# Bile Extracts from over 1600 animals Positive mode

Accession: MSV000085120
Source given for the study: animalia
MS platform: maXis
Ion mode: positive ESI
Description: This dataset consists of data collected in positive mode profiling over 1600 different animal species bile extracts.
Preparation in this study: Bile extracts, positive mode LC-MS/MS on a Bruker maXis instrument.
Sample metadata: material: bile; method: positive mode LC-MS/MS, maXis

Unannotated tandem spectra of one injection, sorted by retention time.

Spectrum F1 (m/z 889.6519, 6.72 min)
455.311 999
457.331 592
456.312 315
458.326 163
184.072 112
453.292 87
471.349 78
455.196 54
454.301 43
453.253 32

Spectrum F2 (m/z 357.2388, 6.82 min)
357.239 999
135.118 201
326.256 184
173.132 141
133.100 125
298.260 115
107.082 109
161.129 105
123.121 103
109.101 101
120.083 100
146.090 96
263.242 93
145.102 87
95.085 83
107.047 81
105.074 79
133.121 78
163.152 78
97.067 77
135.082 77
215.185 77

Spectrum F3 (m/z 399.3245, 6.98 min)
215.181 999
201.164 980
147.118 882
357.278 864
161.134 764
135.117 750
175.147 614
133.101 575
163.149 534
149.133 487
189.163 433
195.140 423
107.086 422
247.169 422
181.121 418
119.084 396
207.138 386
187.151 342
105.071 341
109.102 329
159.116 324
221.156 319

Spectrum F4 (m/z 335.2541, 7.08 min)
335.251 999
333.235 117
311.184 105
329.196 69
161.094 51
170.103 50
164.998 45
312.179 45
119.083 44
333.208 44
313.128 42
151.102 39
107.081 39
108.073 39
318.274 39
145.086 38

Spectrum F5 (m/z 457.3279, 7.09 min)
457.325 999
455.313 312
201.161 85
416.282 42
133.103 39
297.216 34
455.196 31
213.165 31
311.202 30
189.164 29
217.199 29
145.084 28
217.091 28
195.131 27
237.145 27
415.305 27
176.120 25
394.290 24
283.248 24
323.152 24
119.078 23
135.118 23

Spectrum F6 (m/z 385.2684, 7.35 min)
385.267 999
187.147 178
173.136 136
161.131 132
133.101 124
105.070 117
175.152 115
159.119 114
107.084 112
365.315 112
121.100 106
368.345 102
95.087 101
145.106 98
213.171 94
131.087 92
178.983 84
254.207 80
237.056 80
199.150 76
184.070 73
183.004 70

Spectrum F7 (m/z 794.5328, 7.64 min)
611.464 999
184.073 940
735.456 502
146.983 458
612.464 426
794.530 300
736.461 219
185.076 164
613.478 115
737.469 89
186.077 74
609.445 59
571.476 51
591.537 47
599.499 37
164.992 33

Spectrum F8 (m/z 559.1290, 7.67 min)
559.128 999
357.065 18
225.047 16
301.059 14
223.062 14
287.008 12
227.040 11
299.064 11
226.045 9
285.011 9
358.065 9
224.062 7
300.060 7
356.067 6
302.058 6
355.069 5
286.008 5

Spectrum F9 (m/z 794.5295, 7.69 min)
611.462 999
184.073 697
735.456 531
612.465 383
794.531 311
146.981 290
736.460 224
185.077 114
613.472 78
737.469 65
381.294 61
186.079 51
609.448 43
571.477 31

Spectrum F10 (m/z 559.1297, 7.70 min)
559.129 999
225.044 23
227.043 22
301.059 18
223.065 17
357.066 17
287.005 15
299.064 11
226.045 11
285.011 10
300.061 9
286.006 9
224.061 7
358.068 7
355.072 6

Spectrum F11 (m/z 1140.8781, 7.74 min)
782.567 999
783.565 423
723.492 309
599.492 151
184.075 150
784.579 143
146.982 119
724.493 118
810.586 114
808.589 63
809.587 62
783.438 59
600.513 58
811.574 56
784.503 56
780.535 50
781.553 48
756.559 45
600.473 43
751.533 43
721.484 40
780.579 39

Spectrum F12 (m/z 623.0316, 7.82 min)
540.007 999
623.032 723
477.987 396
558.020 378
413.972 239
475.993 225
455.986 161
393.970 159
331.953 124
449.381 105
415.973 104
540.989 97
457.990 88
395.976 79
125.991 78
269.941 73
373.960 72
309.945 67
289.945 62
290.927 62
199.022 61
333.939 59

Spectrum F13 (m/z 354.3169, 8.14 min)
184.073 999
236.232 290
185.080 268
124.998 258
263.251 192
262.255 180
285.013 113
131.085 91
186.078 90
313.294 73
237.230 71
115.056 64
181.153 58
186.042 57
236.208 55
166.057 53

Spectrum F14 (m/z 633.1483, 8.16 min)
633.149 999
357.067 15
225.044 7
223.062 7
301.058 7
355.068 6
356.066 6
285.007 6
299.057 5

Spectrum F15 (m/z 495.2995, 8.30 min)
495.300 999
184.073 142
104.107 14
250.237 13
124.972 10
125.003 9
184.032 8
465.284 8
398.855 8

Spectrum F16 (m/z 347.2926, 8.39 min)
184.073 999
250.251 512
251.257 100
125.001 99
185.079 91
107.082 91
185.131 78
121.102 78
203.144 60
135.119 55
131.087 50
264.263 49
287.237 49
305.249 44
184.021 44
119.085 43
222.220 41
135.077 40
147.115 40
250.213 39
105.070 37
221.158 34

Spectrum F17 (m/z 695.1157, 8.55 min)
693.115 999
695.112 484
184.073 152
185.075 121
692.943 34

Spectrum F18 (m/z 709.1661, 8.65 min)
707.170 999
709.169 543
184.073 514
185.077 166
186.079 105
528.475 50

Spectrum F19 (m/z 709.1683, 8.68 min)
184.073 999
707.169 500
185.077 329
709.167 287
186.077 158
528.467 43

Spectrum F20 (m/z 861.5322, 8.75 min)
725.559 999
859.188 967
666.483 921
542.491 686
858.187 536
726.565 452
543.494 289
667.484 268
146.983 214
857.180 189
184.075 137
727.569 105
668.492 101
666.376 94
667.417 86
725.415 74
737.504 64
797.584 61
184.051 57
802.566 57
597.486 56
544.491 55

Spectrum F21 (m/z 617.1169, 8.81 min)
617.119 999
299.062 24
301.049 23
224.074 22
95.089 21
302.061 18
615.496 18
223.066 17
225.067 16
225.022 15
300.063 14
349.197 12
226.054 11
300.035 11
357.079 11
107.056 11
355.063 10

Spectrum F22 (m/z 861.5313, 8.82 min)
542.490 999
666.484 910
725.550 834
726.557 510
667.487 477
146.982 346
543.490 219
184.072 216
668.484 164
725.449 101
727.564 97
859.191 94
666.357 85
796.589 83
544.478 75
185.072 73
810.594 69
726.440 66
728.561 65
543.377 60
796.541 60
619.468 53

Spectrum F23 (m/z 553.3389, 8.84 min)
497.279 999
498.278 282
441.213 234
499.291 65
267.255 54
442.220 54
550.642 53
225.047 52
121.101 46
136.108 45
236.254 43
263.854 43
282.258 43
497.123 43
551.632 42
264.291 40
442.177 39
223.073 38
135.109 38
146.982 38
498.033 38

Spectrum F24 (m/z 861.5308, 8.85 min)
666.482 999
725.554 889
542.488 841
726.560 414
667.475 340
146.983 275
543.489 212
184.074 200
727.570 119
796.556 102
542.421 96
146.963 91
668.502 84
668.473 76
726.468 70
666.312 67
725.404 67
725.360 66
520.518 63
806.585 54
727.476 52
164.996 52

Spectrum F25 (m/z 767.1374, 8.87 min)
767.136 999
184.073 584
146.983 250
542.492 209
725.557 140
666.485 117
543.493 94
627.527 82
667.490 77
185.075 72
726.566 65
751.514 44
603.528 40
542.417 37
625.523 35
605.542 30
581.457 29
582.457 29
666.384 29
628.544 27
120.966 27
708.490 27

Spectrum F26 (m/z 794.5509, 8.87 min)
184.073 999
666.483 691
542.489 679
725.555 635
146.983 449
543.492 258
667.486 255
726.561 236
185.075 184
737.498 106
613.508 100
543.432 66
544.497 64
666.371 61
186.074 59
727.579 50
668.479 49
738.519 47
726.402 47
614.513 46
125.002 45
780.556 45

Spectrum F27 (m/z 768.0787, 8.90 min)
184.073 999
725.560 376
725.525 274
666.485 268
726.561 162
146.980 156
667.497 124
185.076 114
542.496 103
627.535 94
766.540 77
708.493 75
751.528 62
727.567 61
625.494 56
765.510 56
711.499 55
725.435 52
543.477 48
606.565 48
706.461 48
749.524 48

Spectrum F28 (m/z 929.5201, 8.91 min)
725.556 999
666.478 489
726.563 360
542.494 269
667.498 199
725.465 152
146.981 139
485.360 104
543.498 99
808.606 83
184.074 81
797.552 75
727.526 72
326.068 68
727.577 63
666.399 60
666.362 56
667.414 56
667.372 50
796.587 49
810.577 48
104.111 47

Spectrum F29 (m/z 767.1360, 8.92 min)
767.137 999
184.075 420
725.562 199
666.484 125
542.487 86
146.984 85
726.566 84
667.483 42
764.524 39
185.074 38
627.514 34
751.536 32
726.498 30
164.009 29
581.454 29
765.522 28
625.519 24
727.550 24
543.466 23
605.552 23
626.519 23
705.433 22

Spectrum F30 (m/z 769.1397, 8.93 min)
767.137 999
769.137 600
184.074 458
146.983 181
666.490 108
542.492 80
725.554 63
766.990 52
667.478 51
543.487 40

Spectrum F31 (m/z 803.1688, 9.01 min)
184.073 999
541.119 159
619.469 133
146.980 102
467.100 100
359.051 90
620.468 78
743.461 66
542.125 66
468.098 58
543.122 55
597.492 51
185.071 38
285.042 37
744.470 36

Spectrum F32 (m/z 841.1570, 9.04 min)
841.159 999
184.071 349
146.981 120
782.196 107
725.551 97
542.495 83
781.195 80
783.172 74
558.485 62
780.564 55
725.497 54
226.950 53
782.142 50
723.501 50
599.497 50
776.537 49
770.562 48
666.487 47
783.543 44
146.958 43
782.567 41
726.552 40

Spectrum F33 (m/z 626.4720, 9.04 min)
558.481 999
559.496 292
623.029 148
558.346 44
560.498 43

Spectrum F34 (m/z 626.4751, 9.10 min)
558.483 999
559.484 477
623.026 134
624.037 125
216.923 115
558.334 92
158.969 66
135.004 65
559.401 58
293.934 56
283.259 54
218.927 51
622.912 51
226.947 49
624.478 47
560.474 42
175.101 41
368.924 40
301.140 40
381.897 39
136.070 39

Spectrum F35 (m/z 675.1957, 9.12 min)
675.195 999
349.305 502
350.310 154
357.064 101
200.949 82
546.494 78
301.060 65
285.003 38
559.478 38
225.055 38
356.071 30
389.239 30
355.087 29
362.019 29
286.013 29
547.476 27
140.072 26
558.417 25
333.236 25
357.023 25
134.108 24
299.063 23

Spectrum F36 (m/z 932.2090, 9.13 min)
725.560 999
932.206 413
726.560 369
796.569 121
666.482 105
810.601 97
727.574 89
802.518 77
808.581 70
803.534 66
793.532 63
930.179 63
797.536 60
806.583 60
667.483 59
811.611 50
226.950 49
809.557 49
848.544 49
725.426 47
783.579 46
782.565 46

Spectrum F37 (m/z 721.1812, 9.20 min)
721.182 999
542.495 62
542.469 62
666.479 46
237.070 26
357.058 24
666.414 23
356.065 20
238.080 18
184.073 18
362.017 15
225.045 15
359.024 15
300.067 14
355.064 14
361.033 13
584.496 13
358.070 12
287.006 12
299.051 11
585.492 11
719.507 11

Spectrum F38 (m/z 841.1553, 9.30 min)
841.155 999
184.070 48
146.980 32
226.952 19
782.528 18
724.505 15
600.486 15
725.541 14
838.623 13
823.135 13
726.567 13
419.952 12
597.480 12
723.463 11
838.703 11
666.422 11
839.641 10
577.538 10
780.478 10
185.071 10
666.506 10
573.492 9

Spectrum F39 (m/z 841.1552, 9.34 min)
841.155 999
184.075 50
838.634 45
226.963 37
782.581 32
146.980 27
782.544 26
355.076 23
783.579 20
345.193 19
103.078 18
476.994 17
838.505 17
724.510 17
281.153 16
566.088 16
721.418 16
723.470 16
725.456 15
403.226 15
770.558 15
362.935 15

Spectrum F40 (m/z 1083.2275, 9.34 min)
541.121 999
467.104 920
1081.222 660
1083.230 605
468.096 434
542.124 427
433.076 424
469.100 288
359.053 282
543.127 261
434.069 223
455.064 209
900.165 175
857.207 172
544.127 158
541.048 137
1081.104 135
899.182 131
810.599 124
855.205 121
455.023 120
856.214 119

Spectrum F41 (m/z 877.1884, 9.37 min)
541.118 999
542.119 454
467.099 349
359.056 332
543.117 296
433.072 283
468.104 147
469.098 110
615.137 107
434.069 103
360.056 86
435.079 83
616.139 80
544.122 80
211.020 75
146.982 50
617.138 45
361.049 43
285.037 41
808.582 39
810.585 37

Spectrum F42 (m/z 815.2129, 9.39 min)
355.070 999
239.095 639
184.073 591
299.061 550
356.070 353
359.024 345
285.010 332
167.056 297
300.058 268
225.042 224
360.032 200
357.067 184
415.037 160
301.061 130
281.048 124
303.027 119
146.981 108
344.974 108
240.097 106
221.082 103
416.042 97
149.046 74

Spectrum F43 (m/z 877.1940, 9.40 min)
541.125 999
467.098 489
359.055 425
433.077 385
542.119 341
543.126 222
468.097 166
615.135 163
146.980 157
360.062 150
469.102 150
434.071 128
808.557 119
616.136 113
337.102 98
811.606 94
617.148 90
285.037 90
544.113 85
810.584 82
751.523 76
625.496 65

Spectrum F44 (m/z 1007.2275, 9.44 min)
1005.230 999
1007.227 698
802.543 107
803.531 50
357.075 44
1005.032 44
560.507 39
619.461 32

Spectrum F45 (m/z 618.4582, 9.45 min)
560.502 999
561.505 371
540.005 216
558.020 124
560.420 102
477.986 80
539.931 79
616.500 76
333.241 72
455.982 62
560.376 60
562.507 60
615.484 56
415.976 53
353.958 52
539.891 51
561.398 51
393.979 50
197.085 49
618.466 49
447.378 49
587.486 47

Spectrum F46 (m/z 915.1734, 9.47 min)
915.166 999
226.944 177
780.547 152
216.901 111
560.500 96
782.580 90
352.898 89
421.233 81
802.519 76
857.143 70
587.506 70
666.459 65
857.227 65
150.052 65
778.517 61
723.362 61
515.367 58
719.444 57
855.211 56
357.061 55
858.189 55
125.052 51

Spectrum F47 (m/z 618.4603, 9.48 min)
560.492 999
540.005 667
561.513 436
558.014 268
615.488 254
615.522 205
616.505 185
226.945 180
455.989 166
477.982 160
393.952 158
618.453 158
223.126 155
475.969 148
531.389 123
267.937 121
497.309 118
210.113 114
216.930 112
156.178 108
291.929 105
311.251 104

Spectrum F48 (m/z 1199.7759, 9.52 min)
1199.771 999
1197.761 96
802.545 49
726.576 47
828.515 47
226.950 45
731.414 38
666.480 34
810.555 33
802.452 32
498.908 31
793.598 31
586.515 30
620.298 30
804.524 28
1197.703 28
743.429 28

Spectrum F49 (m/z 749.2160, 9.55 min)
749.214 999
184.072 112
569.449 98
146.981 83
547.485 74
657.478 49
613.480 48
360.023 47
693.445 46
355.067 44
431.091 40
568.513 38
692.504 36
361.028 36
658.501 36
226.941 35
359.030 31
357.060 27
362.026 26
356.053 25
659.511 22
692.459 22

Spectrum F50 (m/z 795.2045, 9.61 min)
795.204 999
666.484 94
725.566 75
184.074 72
542.491 65
146.982 64
543.491 54
667.492 53
726.569 43
237.084 32
357.069 30
239.079 27
672.633 23
356.069 23
238.078 23
737.516 21
591.532 21
725.474 20
737.475 20
738.505 19
355.078 19
613.525 17

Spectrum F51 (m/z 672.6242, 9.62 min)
672.626 999
604.492 23
158.960 15
292.291 13
654.639 12
200.953 12
604.551 12
159.125 12
538.388 11
288.087 11
614.489 11
669.618 11
604.406 10
115.970 10
502.504 10
612.533 10

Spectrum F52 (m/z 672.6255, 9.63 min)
672.626 999
200.954 23
669.612 19
216.900 18
670.597 18
135.007 12
654.588 12
605.530 11
495.316 11
612.504 11
397.273 10
604.531 10
499.456 10
571.467 10
669.414 10

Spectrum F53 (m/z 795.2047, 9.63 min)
795.203 999
542.491 289
146.982 275
184.076 249
725.557 206
666.479 201
613.516 152
667.476 141
543.481 135
726.559 108
726.504 72
668.491 70
672.629 65
227.042 55
737.515 54
237.083 50
356.069 48
544.497 45
727.568 45
359.023 44
226.955 44
542.418 38

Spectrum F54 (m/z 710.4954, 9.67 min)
574.513 999
575.519 412
639.493 106
576.515 88
640.495 57
708.154 44
707.175 32

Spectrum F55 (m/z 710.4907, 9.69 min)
574.515 999
575.516 352
576.506 150
639.493 138
574.389 82
708.162 67
691.468 58
134.985 35
707.153 34

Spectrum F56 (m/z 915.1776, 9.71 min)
915.175 999
226.949 282
158.965 177
146.982 111
778.539 90
719.455 83
779.545 66
574.516 63
595.439 42
782.567 40
294.932 37
780.557 35
720.466 34
595.481 30
723.488 30
783.558 29
355.069 27
599.466 27
575.498 27
780.493 24
270.983 21
219.222 20

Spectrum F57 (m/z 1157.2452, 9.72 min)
1157.248 999
1155.251 671
226.953 103
802.521 83
752.510 74
575.523 61
778.518 61
828.557 57
725.564 53
467.107 51
216.929 50
810.587 48
574.483 43
541.124 42
270.981 36
666.479 34
191.132 34
792.549 33
829.501 33
790.563 32
1155.072 32
808.547 32

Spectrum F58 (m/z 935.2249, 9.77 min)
932.226 999
931.225 775
933.223 696
935.224 121
930.228 34

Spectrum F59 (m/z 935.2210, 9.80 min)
932.225 999
931.223 753
933.222 650
935.222 111
930.229 35

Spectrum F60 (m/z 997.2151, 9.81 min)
541.121 999
542.118 577
433.076 512
930.232 410
929.224 399
931.220 341
543.122 290
932.224 231
615.134 213
467.092 187
725.564 183
359.053 140
541.047 122
666.471 116
434.063 109
435.063 107
616.140 103
617.142 101
994.193 90
507.088 87
933.223 86
993.173 83

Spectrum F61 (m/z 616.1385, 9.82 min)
616.140 999
357.071 102
287.006 77
359.066 64
167.053 62
358.065 61
239.090 61
301.059 58
241.092 51
356.067 49
357.024 49
302.061 40
300.061 39
169.052 36
422.989 35
355.064 34
168.052 33
286.013 32
299.058 32
240.092 31
285.006 30
376.081 29

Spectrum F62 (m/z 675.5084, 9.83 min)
675.508 999
672.624 515
657.501 405
673.623 314
658.499 264
657.392 78
659.510 75
673.445 51
200.956 46
673.521 39
270.974 37
391.182 27
157.106 26
657.346 26
672.438 25
134.983 24
551.325 24
305.265 23
216.918 23
389.344 22
260.933 21
149.097 21

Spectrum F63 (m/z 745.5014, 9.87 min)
685.428 999
686.442 583
184.073 562
687.439 294
673.636 280
185.079 106
270.970 95
158.961 80
200.946 79
674.623 76
495.285 74
552.306 72
544.236 67
349.212 66
97.102 56
605.554 55
607.374 55
551.337 53
675.653 53
285.190 53
180.099 51
